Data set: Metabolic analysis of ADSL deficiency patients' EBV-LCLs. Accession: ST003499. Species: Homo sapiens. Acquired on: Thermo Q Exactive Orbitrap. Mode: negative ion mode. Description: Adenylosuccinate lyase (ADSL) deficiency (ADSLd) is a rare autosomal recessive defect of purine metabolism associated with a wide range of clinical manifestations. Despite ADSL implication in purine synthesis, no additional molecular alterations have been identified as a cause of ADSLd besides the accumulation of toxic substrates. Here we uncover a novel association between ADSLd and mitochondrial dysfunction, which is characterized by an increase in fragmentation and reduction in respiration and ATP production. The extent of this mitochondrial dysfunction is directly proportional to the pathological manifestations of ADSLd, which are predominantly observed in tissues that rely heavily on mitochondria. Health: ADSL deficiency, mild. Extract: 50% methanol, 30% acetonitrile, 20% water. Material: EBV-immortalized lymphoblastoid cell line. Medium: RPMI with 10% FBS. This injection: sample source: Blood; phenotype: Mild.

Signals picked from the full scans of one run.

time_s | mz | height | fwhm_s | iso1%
482 | 338.004 | 7.5e4 | 14 | -
483 | 95.980 | 5.2e5 | 53 | -
483 | 346.118 | 1.7e5 | 16 | -
483 | 94.993 | 6.2e4 | 28 | -
484 | 115.040 | 4.4e5 | 9 | -
484 | 219.046 | 1.5e5 | 33 | -
484 | 123.057 | 1.4e5 | 129 | -
484 | 95.976 | 1.3e5 | 18 | -
484 | 297.244 | 5.3e4 | 85 | -
484 | 209.082 | 5.2e4 | 115 | -
486 | 219.186 | 1.2e5 | 36 | -
486 | 268.740 | 5.2e4 | 67 | -
486 | 411.090 | 5.1e4 | 63 | -
487 | 260.998 | 4.1e5 | 33 | -
488 | 217.049 | 4.9e5 | 32 | 10
488 | 80.012 | 4.2e5 | 39 | -
488 | 351.178 | 1.2e5 | 28 | -
488 | 419.204 | 8.4e4 | 27 | -
488 | 169.051 | 4.8e4 | 18 | -
490 | 73.030 | 5.1e5 | 15 | -
490 | 244.067 | 4.1e5 | 34 | -
490 | 85.030 | 4.1e5 | 9 | -
490 | 245.114 | 7.8e4 | 28 | -
490 | 243.046 | 5.0e4 | 28 | -
491 | 142.051 | 1.9e5 | 22 | -
491 | 203.053 | 1.1e5 | 25 | -
491 | 169.123 | 6.6e4 | 115 | -
492 | 76.970 | 3.2e5 | 10 | -
492 | 267.025 | 1.0e5 | 17 | -
493 | 262.996 | 3.9e5 | 32 | -
495 | 179.056 | 3.5e5 | 27 | -
495 | 125.900 | 2.9e5 | 20 | -
495 | 134.895 | 5.0e4 | 9 | -
496 | 250.037 | 1.2e5 | 120 | -
496 | 784.151 | 8.7e4 | 19 | -
497 | 116.929 | 5.1e5 | 100 | -
497 | 115.040 | 5.1e5 | 111 | -
497 | 80.917 | 3.2e5 | 20 | -
497 | 114.902 | 8.2e4 | 86 | -
498 | 173.093 | 4.9e5 | 20 | -
